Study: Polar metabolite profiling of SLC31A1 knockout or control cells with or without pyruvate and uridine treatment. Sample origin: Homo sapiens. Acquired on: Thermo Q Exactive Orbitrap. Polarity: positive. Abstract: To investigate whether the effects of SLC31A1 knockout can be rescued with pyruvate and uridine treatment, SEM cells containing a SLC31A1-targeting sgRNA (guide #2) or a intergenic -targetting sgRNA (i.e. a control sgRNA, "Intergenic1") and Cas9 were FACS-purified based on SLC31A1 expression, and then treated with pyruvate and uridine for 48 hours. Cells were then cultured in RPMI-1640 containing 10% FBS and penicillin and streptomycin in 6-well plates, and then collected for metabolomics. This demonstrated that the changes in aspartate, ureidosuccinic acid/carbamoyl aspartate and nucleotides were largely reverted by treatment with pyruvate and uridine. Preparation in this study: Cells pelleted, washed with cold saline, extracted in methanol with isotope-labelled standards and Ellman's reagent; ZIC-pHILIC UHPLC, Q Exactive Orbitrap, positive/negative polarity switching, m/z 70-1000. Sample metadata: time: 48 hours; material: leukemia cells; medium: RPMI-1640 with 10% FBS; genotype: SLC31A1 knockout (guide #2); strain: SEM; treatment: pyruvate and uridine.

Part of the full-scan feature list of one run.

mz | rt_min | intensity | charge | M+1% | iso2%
389.129 | 10.53 | 5.5e4 | - | - | -
476.114 | 10.53 | 5.4e4 | - | - | -
304.102 | 10.53 | 5.3e4 | - | - | -
168.085 | 10.53 | 4.3e4 | - | - | -
346.056 | 10.53 | 4.2e4 | - | - | -
163.071 | 10.53 | 3.9e4 | - | - | -
323.060 | 10.53 | 3.7e4 | - | - | -
381.041 | 10.53 | 3.7e4 | - | - | -
298.055 | 10.53 | 3.1e4 | - | - | -
305.049 | 10.55 | 2.1e5 | - | - | -
318.092 | 10.55 | 1.8e5 | - | - | -
312.092 | 10.55 | 1.6e5 | - | - | -
448.119 | 10.55 | 1.1e5 | - | - | -
317.047 | 10.55 | 9.6e4 | - | - | -
407.080 | 10.55 | 9.5e4 | - | - | -
92.071 | 10.55 | 5.2e4 | - | - | -
232.042 | 10.55 | 5.0e4 | - | - | -
449.103 | 10.55 | 4.4e4 | - | - | -
241.154 | 10.55 | 4.2e4 | - | - | -
404.059 | 10.55 | 4.0e4 | - | - | -
240.050 | 10.55 | 3.8e4 | - | - | -
304.065 | 10.58 | 2.8e5 | - | - | -
261.071 | 10.58 | 2.3e5 | - | - | -
426.123 | 10.58 | 2.2e5 | 1 | 18 | -
261.060 | 10.58 | 2.1e5 | - | - | -
263.076 | 10.58 | 2.0e5 | - | - | -
289.054 | 10.58 | 1.8e5 | - | - | -
167.034 | 10.58 | 1.6e5 | - | - | -
424.107 | 10.58 | 1.3e5 | - | - | -
171.005 | 10.58 | 1.1e5 | - | - | -
271.044 | 10.58 | 1.1e5 | - | - | -
389.069 | 10.58 | 9.6e4 | - | - | -
348.091 | 10.58 | 8.0e4 | - | - | -
287.039 | 10.58 | 7.6e4 | - | - | -
388.029 | 10.58 | 7.4e4 | - | - | -
361.075 | 10.58 | 7.3e4 | - | - | -
183.029 | 10.58 | 6.8e4 | - | - | -
286.055 | 10.58 | 6.4e4 | - | - | -
139.039 | 10.58 | 6.2e4 | - | - | -
338.089 | 10.58 | 5.5e4 | - | - | -
234.061 | 10.58 | 5.2e4 | - | - | -
362.069 | 10.58 | 5.0e4 | - | - | -
320.097 | 10.58 | 4.7e4 | - | - | -
295.084 | 10.58 | 4.4e4 | - | - | -
360.092 | 10.58 | 4.3e4 | - | - | -
276.071 | 10.60 | 2.3e5 | - | - | -
319.063 | 10.60 | 2.0e5 | - | - | -
338.071 | 10.60 | 1.9e5 | - | - | -
447.066 | 10.60 | 1.7e5 | - | - | -
252.993 | 10.60 | 1.3e5 | - | - | -
282.081 | 10.60 | 1.2e5 | - | - | -
245.065 | 10.60 | 1.1e5 | - | - | -
185.044 | 10.60 | 7.6e4 | - | - | -
225.039 | 10.60 | 7.2e4 | - | - | -
438.094 | 10.60 | 7.1e4 | - | - | -
195.029 | 10.60 | 5.2e4 | - | - | -
211.024 | 10.60 | 5.1e4 | - | - | -
137.023 | 10.60 | 5.1e4 | - | - | -
486.125 | 10.60 | 5.1e4 | - | - | -
316.065 | 10.60 | 5.0e4 | - | - | -
423.123 | 10.60 | 4.6e4 | - | - | -
171.029 | 10.60 | 4.5e4 | - | - | -
384.111 | 10.60 | 4.4e4 | - | - | -
247.044 | 10.60 | 4.4e4 | - | - | -
163.133 | 10.60 | 4.1e4 | - | - | -
310.112 | 10.60 | 3.9e4 | - | - | -
275.040 | 10.63 | 3.0e5 | - | - | -
411.112 | 10.63 | 2.8e5 | - | - | -
219.050 | 10.63 | 2.3e5 | - | - | -
447.017 | 10.63 | 1.4e5 | - | - | -
301.053 | 10.63 | 1.2e5 | - | - | -
334.076 | 10.63 | 1.2e5 | - | - | -
265.055 | 10.63 | 1.2e5 | - | - | -
213.039 | 10.63 | 1.1e5 | - | - | -
205.082 | 10.63 | 1.1e5 | - | - | -
458.022 | 10.63 | 8.8e4 | - | - | -
310.076 | 10.63 | 8.0e4 | - | - | -
377.070 | 10.63 | 6.5e4 | - | - | -
246.985 | 10.63 | 6.5e4 | - | - | -
228.050 | 10.63 | 6.3e4 | - | - | -
303.070 | 10.63 | 6.2e4 | - | - | -
241.067 | 10.63 | 5.3e4 | - | - | -
371.059 | 10.63 | 5.0e4 | - | - | -
241.034 | 10.63 | 4.5e4 | - | - | -
475.068 | 10.63 | 4.4e4 | - | - | -
146.045 | 10.63 | 4.2e4 | - | - | -
496.110 | 10.63 | 3.9e4 | - | - | -
298.016 | 10.63 | 3.9e4 | - | - | -
442.062 | 10.65 | 4.3e5 | 1 | 14 | -
350.070 | 10.65 | 2.7e5 | - | - | -
375.090 | 10.65 | 2.4e5 | - | - | -
373.074 | 10.65 | 1.3e5 | - | - | -
349.086 | 10.65 | 1.2e5 | - | - | -
441.065 | 10.65 | 1.1e5 | - | - | -
403.084 | 10.65 | 8.7e4 | - | - | -
300.091 | 10.65 | 7.1e4 | - | - | -
476.033 | 10.65 | 7.0e4 | - | - | -
168.011 | 10.65 | 5.6e4 | - | - | -
164.128 | 10.65 | 4.7e4 | - | - | -
313.051 | 10.65 | 4.4e4 | - | - | -
170.045 | 10.65 | 4.4e4 | - | - | -
329.048 | 10.65 | 3.5e4 | - | - | -
339.102 | 10.68 | 2.0e5 | - | - | -
367.096 | 10.68 | 1.7e5 | - | - | -
277.055 | 10.68 | 1.4e5 | - | - | -
258.060 | 10.68 | 1.2e5 | - | - | -
201.039 | 10.68 | 1.1e5 | - | - | -
331.076 | 10.68 | 9.8e4 | - | - | -
387.063 | 10.68 | 8.0e4 | - | - | -
396.092 | 10.68 | 7.1e4 | - | - | -
405.112 | 10.68 | 6.6e4 | - | - | -
346.123 | 10.68 | 5.7e4 | - | - | -
398.071 | 10.68 | 5.6e4 | - | - | -
388.086 | 10.68 | 5.5e4 | - | - | -
734.058 | 10.68 | 5.3e4 | - | - | -
173.044 | 10.68 | 5.1e4 | - | - | -
389.080 | 10.68 | 5.1e4 | - | - | -
355.065 | 10.68 | 4.5e4 | - | - | -
426.067 | 10.68 | 4.4e4 | - | - | -
330.102 | 10.70 | 3.7e5 | 1 | 9 | -
231.050 | 10.70 | 1.1e5 | - | - | -
313.066 | 10.70 | 1.1e5 | - | - | -
155.034 | 10.70 | 1.0e5 | - | - | -
273.037 | 10.70 | 9.9e4 | - | - | -
383.117 | 10.70 | 8.6e4 | - | - | -
436.107 | 10.70 | 8.2e4 | - | - | -
345.080 | 10.70 | 7.1e4 | - | - | -
506.112 | 10.70 | 4.5e4 | - | - | -
351.031 | 10.70 | 4.2e4 | - | - | -
143.045 | 10.70 | 3.1e4 | - | - | -
335.058 | 10.73 | 3.6e5 | - | - | -
589.042 | 10.73 | 3.3e5 | 1 | 20 | -
141.018 | 10.73 | 2.8e5 | - | - | -
295.065 | 10.73 | 2.5e5 | - | - | -
128.034 | 10.73 | 1.8e5 | - | - | -
279.070 | 10.73 | 1.5e5 | - | - | -
428.073 | 10.73 | 1.2e5 | - | - | -
387.033 | 10.73 | 7.3e4 | - | - | -
611.020 | 10.73 | 4.7e4 | - | - | -
422.090 | 10.73 | 3.8e4 | - | - | -
391.043 | 10.76 | 1.3e5 | - | - | -
746.094 | 10.76 | 1.1e5 | - | - | -
597.999 | 10.76 | 8.7e4 | - | - | -
447.074 | 10.76 | 6.9e4 | - | - | -
358.133 | 10.76 | 6.1e4 | - | - | -
461.357 | 10.76 | 5.4e4 | - | - | -
317.059 | 10.76 | 5.3e4 | - | - | -
464.100 | 10.76 | 5.3e4 | - | - | -
159.149 | 10.76 | 3.6e4 | - | - | -
381.081 | 10.78 | 2.0e5 | - | - | -
567.059 | 10.78 | 1.4e5 | - | - | -
523.129 | 10.78 | 7.7e4 | - | - | -
993.040 | 10.78 | 5.7e4 | - | - | -
216.050 | 10.78 | 4.6e4 | - | - | -
241.154 | 10.78 | 3.1e4 | - | - | -
363.091 | 10.81 | 2.2e5 | - | - | -
448.972 | 10.81 | 8.2e4 | - | - | -
988.086 | 10.81 | 5.5e4 | - | - | -
480.133 | 10.81 | 4.8e4 | - | - | -
286.076 | 10.81 | 3.7e4 | - | - | -
135.055 | 10.81 | 3.3e4 | - | - | -
809.006 | 10.83 | 3.3e5 | 1 | 21 | -
508.002 | 10.83 | 2.9e5 | - | - | -
634.996 | 10.83 | 1.6e5 | 1 | 29 | -
826.034 | 10.83 | 1.4e5 | - | - | -
529.971 | 10.83 | 9.6e4 | - | - | -
570.996 | 10.83 | 8.2e4 | - | - | -
274.971 | 10.83 | 6.7e4 | - | - | -
227.066 | 10.83 | 6.0e4 | - | - | -
105.110 | 10.83 | 4.7e4 | - | - | -
89.071 | 10.83 | 3.8e4 | - | - | -
97.028 | 10.86 | 3.9e5 | - | - | -
468.004 | 10.86 | 3.4e5 | 1 | 23 | 15
463.071 | 10.86 | 2.3e5 | 1 | 17 | -
97.026 | 10.86 | 1.9e5 | - | - | -
830.989 | 10.86 | 1.5e5 | - | - | -
335.071 | 10.86 | 1.2e5 | - | - | -
442.964 | 10.86 | 8.7e4 | - | - | -
464.974 | 10.86 | 6.5e4 | - | - | -
292.982 | 10.86 | 5.8e4 | - | - | -
486.015 | 10.86 | 5.7e4 | - | - | -
307.032 | 10.86 | 5.6e4 | - | - | -
450.066 | 10.86 | 5.0e4 | - | - | -
524.954 | 10.86 | 5.0e4 | - | - | -
405.036 | 10.86 | 4.5e4 | - | - | -
363.066 | 10.86 | 4.5e4 | - | - | -
426.977 | 10.86 | 4.4e4 | - | - | -
321.081 | 10.86 | 4.1e4 | - | - | -
737.990 | 10.86 | 3.6e4 | - | - | -
165.087 | 10.88 | 4.2e5 | - | - | -
231.097 | 10.88 | 3.4e5 | - | - | -
247.092 | 10.88 | 2.6e5 | - | - | -
258.110 | 10.88 | 2.5e5 | - | - | -
505.069 | 10.88 | 1.9e5 | - | - | -
280.066 | 10.88 | 1.3e5 | - | - | -
277.102 | 10.88 | 1.3e5 | - | - | -
216.086 | 10.88 | 1.3e5 | - | - | -
463.107 | 10.88 | 1.0e5 | - | - | -
203.103 | 10.88 | 9.9e4 | - | - | -
480.097 | 10.88 | 9.4e4 | - | - | -
381.102 | 10.88 | 7.5e4 | - | - | -
485.053 | 10.88 | 7.3e4 | - | - | -
407.128 | 10.88 | 6.6e4 | - | - | -
337.019 | 10.88 | 5.7e4 | - | - | -
113.035 | 10.88 | 5.6e4 | - | - | -
233.077 | 10.88 | 5.3e4 | - | - | -
344.107 | 10.88 | 4.3e4 | - | - | -
207.061 | 10.88 | 4.0e4 | - | - | -
98.984 | 10.88 | 3.4e4 | - | - | -
297.060 | 10.88 | 3.2e4 | - | - | -
88.076 | 10.91 | 3.8e5 | - | - | -
177.051 | 10.91 | 2.9e5 | - | - | -
134.045 | 10.91 | 2.2e5 | - | - | -
338.003 | 10.91 | 1.1e5 | - | - | -
768.059 | 10.91 | 1.1e5 | - | - | -
164.055 | 10.91 | 9.4e4 | - | - | -
131.053 | 10.91 | 8.2e4 | - | - | -
206.113 | 10.91 | 5.6e4 | - | - | -
355.029 | 10.91 | 4.9e4 | - | - | -
164.103 | 10.91 | 4.8e4 | - | - | -
311.107 | 10.91 | 4.5e4 | - | - | -
159.040 | 10.91 | 3.6e4 | - | - | -
205.155 | 10.91 | 3.4e4 | - | - | -
95.060 | 10.91 | 3.3e4 | - | - | -
152.056 | 10.93 | 3.3e5 | - | - | -
386.046 | 10.93 | 1.1e5 | - | - | -
359.069 | 10.93 | 8.2e4 | - | - | -
292.066 | 10.93 | 6.9e4 | - | - | -
420.084 | 10.93 | 6.1e4 | - | - | -
538.140 | 10.93 | 4.2e4 | - | - | -
247.056 | 10.96 | 1.1e5 | - | - | -
333.043 | 10.98 | 1.2e5 | - | - | -
303.047 | 10.98 | 1.1e5 | - | - | -
319.112 | 10.98 | 7.4e4 | - | - | -
489.085 | 10.98 | 3.9e4 | - | - | -
475.068 | 11.01 | 1.9e5 | 1 | 20 | -
524.124 | 11.01 | 1.8e5 | 1 | 21 | -
375.113 | 11.01 | 1.3e5 | - | - | -
435.075 | 11.01 | 1.1e5 | - | - | -
370.096 | 11.01 | 1.1e5 | - | - | -
498.145 | 11.01 | 6.8e4 | - | - | -
379.086 | 11.01 | 6.5e4 | - | - | -
299.037 | 11.01 | 5.6e4 | - | - | -
450.017 | 11.01 | 4.0e4 | - | - | -
443.065 | 11.01 | 3.5e4 | - | - | -
372.091 | 11.01 | 3.5e4 | - | - | -
386.091 | 11.01 | 3.2e4 | - | - | -
371.314 | 11.01 | 3.2e4 | - | - | -
334.087 | 11.01 | 3.1e4 | - | - | -
229.045 | 11.03 | 8.6e4 | - | - | -
452.102 | 11.03 | 8.2e4 | - | - | -
375.052 | 11.03 | 6.3e4 | - | - | -
503.101 | 11.03 | 5.7e4 | - | - | -
394.095 | 11.03 | 4.8e4 | - | - | -
261.037 | 11.03 | 4.8e4 | - | - | -
172.060 | 11.03 | 4.6e4 | - | - | -
744.079 | 11.03 | 4.6e4 | - | - | -
195.029 | 11.03 | 4.3e4 | - | - | -
175.180 | 11.03 | 3.4e4 | - | - | -
342.081 | 11.03 | 3.2e4 | - | - | -
156.065 | 11.03 | 3.1e4 | - | - | -
243.050 | 11.06 | 2.5e5 | - | - | -
158.045 | 11.06 | 3.8e4 | - | - | -
149.064 | 11.06 | 3.8e4 | - | - | -
721.502 | 11.06 | 3.0e4 | - | - | -
327.079 | 11.09 | 3.4e5 | - | - | -
388.144 | 11.09 | 2.2e5 | - | - | -
350.154 | 11.09 | 1.9e5 | - | - | -
381.041 | 11.09 | 1.8e5 | - | - | -
160.076 | 11.09 | 7.5e4 | - | - | -
330.081 | 11.09 | 6.4e4 | - | - | -
343.052 | 11.09 | 6.0e4 | - | - | -
462.145 | 11.09 | 6.0e4 | - | - | -
355.097 | 11.09 | 6.0e4 | - | - | -
425.083 | 11.09 | 5.2e4 | - | - | -
222.097 | 11.09 | 3.3e4 | - | - | -
470.079 | 11.11 | 1.1e5 | - | - | -
412.107 | 11.11 | 6.5e4 | - | - | -
112.049 | 11.11 | 6.5e4 | - | - | -
265.055 | 11.11 | 6.3e4 | - | - | -
287.087 | 11.11 | 5.1e4 | - | - | -
253.034 | 11.11 | 3.6e4 | - | - | -
506.113 | 11.11 | 3.6e4 | - | - | -
329.047 | 11.14 | 3.9e4 | - | - | -
404.079 | 11.14 | 3.3e4 | - | - | -
460.129 | 11.16 | 6.4e4 | - | - | -
542.116 | 11.16 | 4.5e4 | - | - | -
266.134 | 11.16 | 4.0e4 | - | - | -
210.196 | 11.16 | 3.3e4 | - | - | -
152.071 | 11.16 | 3.1e4 | - | - | -
181.008 | 11.19 | 1.2e5 | - | - | -
288.071 | 11.19 | 8.5e4 | - | - | -
330.028 | 11.19 | 7.1e4 | - | - | -
808.020 | 11.19 | 5.6e4 | - | - | -
353.086 | 11.19 | 5.0e4 | - | - | -
445.109 | 11.19 | 4.8e4 | - | - | -
463.990 | 11.19 | 4.1e4 | - | - | -
447.988 | 11.19 | 3.5e4 | - | - | -
116.107 | 11.19 | 3.2e4 | - | - | -
143.040 | 11.19 | 3.0e4 | - | - | -
426.006 | 11.21 | 3.8e5 | - | - | -
112.051 | 11.21 | 1.6e5 | - | - | -
467.020 | 11.21 | 9.4e4 | - | - | -
427.098 | 11.21 | 8.7e4 | - | - | -
807.038 | 11.21 | 8.5e4 | - | - | -
482.002 | 11.21 | 4.7e4 | - | - | -
634.013 | 11.21 | 3.9e4 | - | - | -
382.095 | 11.21 | 3.3e4 | - | - | -
354.082 | 11.24 | 2.0e5 | - | - | -
458.113 | 11.24 | 7.1e4 | - | - | -
359.038 | 11.24 | 5.3e4 | - | - | -
823.926 | 11.24 | 5.3e4 | - | - | -
560.123 | 11.24 | 4.6e4 | - | - | -
602.155 | 11.24 | 4.2e4 | - | - | -
441.980 | 11.24 | 3.8e4 | - | - | -
465.084 | 11.24 | 3.6e4 | - | - | -
323.060 | 11.24 | 3.0e4 | - | - | -
346.086 | 11.26 | 1.4e5 | - | - | -
617.818 | 11.26 | 1.1e5 | 2 | 73 | -
706.363 | 11.26 | 1.1e5 | - | - | -
830.670 | 11.26 | 5.4e4 | - | - | -
430.118 | 11.26 | 4.2e4 | - | - | -
160.133 | 11.26 | 3.3e4 | - | - | -
383.092 | 11.29 | 9.0e4 | - | - | -
185.111 | 11.29 | 6.4e4 | - | - | -
521.113 | 11.29 | 6.0e4 | - | - | -
617.693 | 11.29 | 5.1e4 | - | - | -
384.112 | 11.29 | 3.5e4 | - | - | -
478.086 | 11.29 | 3.5e4 | - | - | -
386.128 | 11.29 | 3.2e4 | - | - | -
645.127 | 11.32 | 1.3e5 | 1 | 23 | -
175.144 | 11.32 | 7.9e4 | - | - | -
291.032 | 11.32 | 5.5e4 | - | - | -
823.591 | 11.32 | 5.4e4 | - | - | -
290.145 | 11.32 | 4.7e4 | - | - | -
303.032 | 11.32 | 4.7e4 | - | - | -
302.097 | 11.32 | 4.2e4 | - | - | -
310.112 | 11.32 | 3.7e4 | - | - | -
472.128 | 11.34 | 2.4e5 | - | - | -
618.194 | 11.34 | 1.0e5 | - | - | -
344.107 | 11.34 | 1.0e5 | - | - | -
236.124 | 11.34 | 7.8e4 | - | - | -
234.061 | 11.34 | 5.8e4 | - | - | -
706.649 | 11.34 | 4.7e4 | - | - | -
374.091 | 11.34 | 4.4e4 | - | - | -
467.114 | 11.34 | 4.4e4 | - | - | -
202.119 | 11.34 | 4.3e4 | - | - | -
493.058 | 11.34 | 3.8e4 | - | - | -
705.789 | 11.34 | 3.6e4 | - | - | -
287.038 | 11.34 | 3.6e4 | - | - | -
618.147 | 11.34 | 3.5e4 | - | - | -
331.065 | 11.34 | 3.3e4 | - | - | -
485.089 | 11.34 | 3.3e4 | - | - | -
147.076 | 11.37 | 3.1e5 | - | - | -
249.108 | 11.37 | 2.5e5 | - | - | -
507.097 | 11.37 | 1.6e5 | 1 | 23 | -
328.086 | 11.37 | 1.3e5 | - | - | -
247.045 | 11.37 | 1.1e5 | - | - | -
216.086 | 11.37 | 9.7e4 | - | - | -
529.080 | 11.37 | 6.0e4 | - | - | -
267.118 | 11.37 | 5.1e4 | - | - | -
190.035 | 11.37 | 5.0e4 | - | - | -
201.087 | 11.37 | 4.6e4 | - | - | -
369.052 | 11.37 | 4.5e4 | - | - | -
171.029 | 11.37 | 4.3e4 | - | - | -
636.029 | 11.37 | 4.3e4 | - | - | -
216.050 | 11.37 | 3.7e4 | - | - | -
512.123 | 11.37 | 3.5e4 | - | - | -
362.107 | 11.37 | 3.4e4 | - | - | -
295.112 | 11.37 | 3.3e4 | - | - | -
202.071 | 11.37 | 3.3e4 | - | - | -
172.060 | 11.37 | 3.3e4 | - | - | -
242.642 | 11.39 | 3.8e5 | 2 | 26 | -
319.076 | 11.39 | 1.5e5 | - | - | -
617.943 | 11.39 | 1.4e5 | - | - | -
706.220 | 11.39 | 1.3e5 | - | - | -
705.934 | 11.39 | 1.2e5 | - | - | -
348.075 | 11.39 | 9.9e4 | - | - | -
484.276 | 11.39 | 8.3e4 | - | - | -
988.309 | 11.39 | 8.1e4 | - | - | -
417.064 | 11.39 | 5.5e4 | - | - | -
225.071 | 11.39 | 5.2e4 | - | - | -
506.076 | 11.39 | 4.9e4 | - | - | -
202.180 | 11.39 | 4.8e4 | - | - | -
830.503 | 11.39 | 4.6e4 | - | - | -
372.016 | 11.39 | 4.1e4 | - | - | -
500.161 | 11.39 | 4.0e4 | - | - | -
988.508 | 11.39 | 3.6e4 | - | - | -
510.144 | 11.39 | 2.9e4 | - | - | -
236.051 | 11.42 | 4.0e5 | 1 | 10 | -
443.050 | 11.42 | 3.0e5 | 1 | 23 | -
247.056 | 11.42 | 2.0e5 | - | - | -
465.032 | 11.42 | 1.5e5 | - | - | -
165.051 | 11.42 | 1.5e5 | - | - | -
182.077 | 11.42 | 1.4e5 | - | - | -
238.038 | 11.42 | 1.4e5 | - | - | -
165.068 | 11.42 | 1.1e5 | - | - | -
323.045 | 11.42 | 1.0e5 | - | - | -
197.023 | 11.42 | 8.3e4 | - | - | -
274.041 | 11.42 | 8.3e4 | - | - | -
